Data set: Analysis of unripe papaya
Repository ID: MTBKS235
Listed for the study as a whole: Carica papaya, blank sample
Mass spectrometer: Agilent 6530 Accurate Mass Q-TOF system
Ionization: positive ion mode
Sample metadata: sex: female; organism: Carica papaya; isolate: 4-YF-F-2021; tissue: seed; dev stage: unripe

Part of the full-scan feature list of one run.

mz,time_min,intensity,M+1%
146.165,1.52,7.3e3,8
308.219,1.53,4.7e3,20
296.942,1.62,6.0e3,-
299.045,1.62,4.5e3,-
184.024,1.62,6.7e3,-
66.019,1.62,1.9e4,-
312.919,1.62,1.2e4,36
200.938,1.62,8.9e3,-
383.927,1.62,6.7e3,-
84.960,1.63,7.3e4,2
168.050,1.63,7.2e4,-
111.010,1.63,4.8e4,-
112.006,1.63,4.5e4,6
183.963,1.63,2.3e4,-
382.927,1.63,1.1e4,-
138.972,1.63,4.0e3,-
440.967,1.63,3.9e3,-
110.009,1.63,2.4e5,-
223.988,1.63,1.6e5,-
127.024,1.63,1.4e5,17
151.035,1.63,1.2e5,19
182.962,1.63,8.6e4,-
224.989,1.63,4.8e4,-
143.001,1.63,4.7e4,6
241.003,1.63,3.8e4,-
265.014,1.63,3.3e4,-
242.001,1.63,1.4e4,-
256.980,1.63,1.3e4,25
243.001,1.63,1.3e4,-
267.013,1.63,1.2e4,-
266.017,1.63,1.1e4,-
384.925,1.63,8.9e3,-
255.941,1.63,6.8e3,-
283.030,1.63,6.4e3,-
83.034,1.63,6.0e3,-
426.907,1.63,5.9e3,-
400.903,1.63,5.8e3,34
114.987,1.63,4.0e3,-
425.950,1.63,3.9e3,-
640.879,1.63,3.7e3,65
125.986,1.64,8.1e4,-
225.986,1.64,5.0e4,18
239.965,1.64,2.8e4,-
184.960,1.64,2.5e4,19
68.983,1.64,1.7e4,-
170.049,1.64,1.2e4,-
266.014,1.64,1.2e4,-
426.901,1.64,6.5e3,-
284.028,1.64,6.1e3,-
269.948,1.64,5.5e3,-
68.017,1.64,5.3e3,-
442.876,1.64,5.0e3,36
167.012,1.64,4.8e3,-
272.952,1.64,4.6e3,-
284.925,1.64,4.3e3,33
70.980,1.64,3.9e3,-
198.939,1.64,5.3e4,16
185.065,1.64,1.8e4,-
169.051,1.64,1.5e4,-
398.905,1.64,8.6e3,-
270.945,1.64,6.0e3,-
328.896,1.64,5.1e3,22
67.021,1.64,4.5e3,-
186.066,1.64,4.4e3,-
299.042,1.64,4.4e3,-
399.906,1.64,4.3e3,-
129.022,1.65,2.0e4,-
282.029,1.65,1.9e4,-
214.916,1.65,1.3e4,-
268.947,1.65,1.2e4,-
284.031,1.65,6.6e3,-
423.953,1.65,4.9e3,-
410.921,1.65,4.1e3,-
385.925,1.65,4.0e3,-
255.938,1.65,7.7e3,-
131.128,1.68,1.0e4,-
145.143,1.71,6.7e3,-
309.164,1.73,9.2e3,20
326.124,1.73,5.5e3,-
158.965,1.73,5.3e3,-
147.112,1.74,5.3e4,8
188.174,1.74,4.9e3,-
130.086,1.74,1.5e4,11
102.054,1.74,2.0e4,5
110.069,1.74,4.5e3,-
164.073,1.75,7.6e4,8
156.075,1.75,5.1e4,7
175.118,1.76,8.8e4,8
194.031,1.77,3.7e3,-
189.158,1.78,4.5e4,11
213.073,1.78,1.1e4,9
265.110,1.78,3.9e3,-
231.987,1.79,5.6e3,-
227.114,1.79,4.1e3,-
223.023,1.79,3.9e3,-
320.864,1.79,7.9e3,20
140.009,1.79,4.1e3,-
251.029,1.80,1.1e4,12
274.871,1.80,6.8e3,-
442.793,1.80,4.5e3,-
626.689,1.81,1.2e4,11
710.650,1.81,7.7e3,-
526.754,1.81,7.0e3,8
290.845,1.81,1.1e5,5
122.924,1.81,8.7e4,1
206.884,1.81,5.5e4,3
542.728,1.81,5.0e4,8
458.767,1.81,3.4e4,7
374.806,1.81,9.7e3,-
546.725,1.81,6.7e3,-
878.574,1.81,5.0e3,42
294.843,1.81,4.3e3,-
794.612,1.82,5.8e3,30
218.041,1.82,2.7e4,-
628.773,1.83,1.6e4,13
546.807,1.83,6.0e3,-
292.931,1.83,2.9e4,7
376.892,1.83,1.7e4,-
460.851,1.83,1.7e4,9
266.157,1.83,9.9e3,17
380.092,1.84,1.7e4,-
546.899,1.84,9.4e3,14
390.910,1.84,4.6e3,-
716.821,1.84,3.7e3,-
462.939,1.84,1.1e4,13
476.955,1.84,4.4e3,-
181.961,1.84,3.8e3,-
208.971,1.84,1.2e5,6
222.987,1.84,2.2e4,9
262.067,1.84,1.5e4,13
632.944,1.84,4.9e3,-
378.979,1.85,7.6e4,11
392.995,1.85,2.3e4,-
548.987,1.85,1.6e4,18
563.004,1.85,8.8e3,-
718.995,1.85,7.4e3,28
394.995,1.85,5.9e3,-
733.010,1.85,5.2e3,-
289.078,1.85,3.9e3,-
171.015,1.86,5.5e4,5
222.028,1.86,6.9e3,-
371.021,1.86,5.2e3,-
185.031,1.86,5.3e4,8
162.075,1.86,3.3e4,8
180.085,1.86,2.1e4,-
167.020,1.86,6.3e3,-
155.041,1.86,3.8e3,-
206.100,1.87,6.2e3,-
319.032,1.87,5.1e3,-
342.137,1.87,2.8e4,16
333.066,1.87,2.7e4,13
224.111,1.87,2.3e4,-
287.082,1.87,1.0e4,27
347.081,1.87,9.9e3,-
419.134,1.87,6.9e3,28
304.148,1.87,4.5e3,-
433.150,1.88,8.5e3,31
301.098,1.88,6.3e3,-
133.060,1.89,9.2e5,-
87.055,1.89,6.3e4,-
134.060,1.89,5.4e4,14
116.034,1.89,4.8e4,7
74.024,1.89,1.5e4,3
88.042,1.89,9.8e3,-
449.135,1.89,5.1e3,34
220.081,1.89,4.8e3,-
284.078,1.89,3.7e3,-
184.072,1.89,4.3e4,-
243.182,1.89,2.6e4,-
447.166,1.89,5.1e3,-
245.179,1.90,9.2e3,13
101.071,1.90,8.3e3,-
268.102,1.90,7.9e3,-
297.115,1.90,3.9e3,-
259.091,1.90,2.0e4,-
258.108,1.90,9.5e3,-
104.107,1.90,8.7e3,6
463.149,1.91,5.3e3,39
244.184,1.91,3.9e3,-
147.076,1.91,1.5e6,-
130.049,1.91,8.6e5,6
295.112,1.91,1.6e5,13
84.044,1.91,5.0e4,6
277.102,1.91,3.1e4,17
74.059,1.91,6.5e3,-
268.107,1.91,6.5e3,15
149.078,1.92,1.3e4,-
203.149,1.92,4.5e3,-
132.057,1.93,8.2e3,-
265.108,1.93,4.8e3,-
120.065,1.94,3.5e4,-
234.097,1.94,6.2e3,-
309.128,1.94,2.5e5,-
291.117,1.94,1.9e4,-
262.102,1.94,7.1e3,-
335.091,1.94,4.3e3,-
511.159,1.95,5.7e3,49
252.106,1.96,8.7e3,16
609.134,1.96,4.4e3,38
310.128,1.96,3.9e4,20
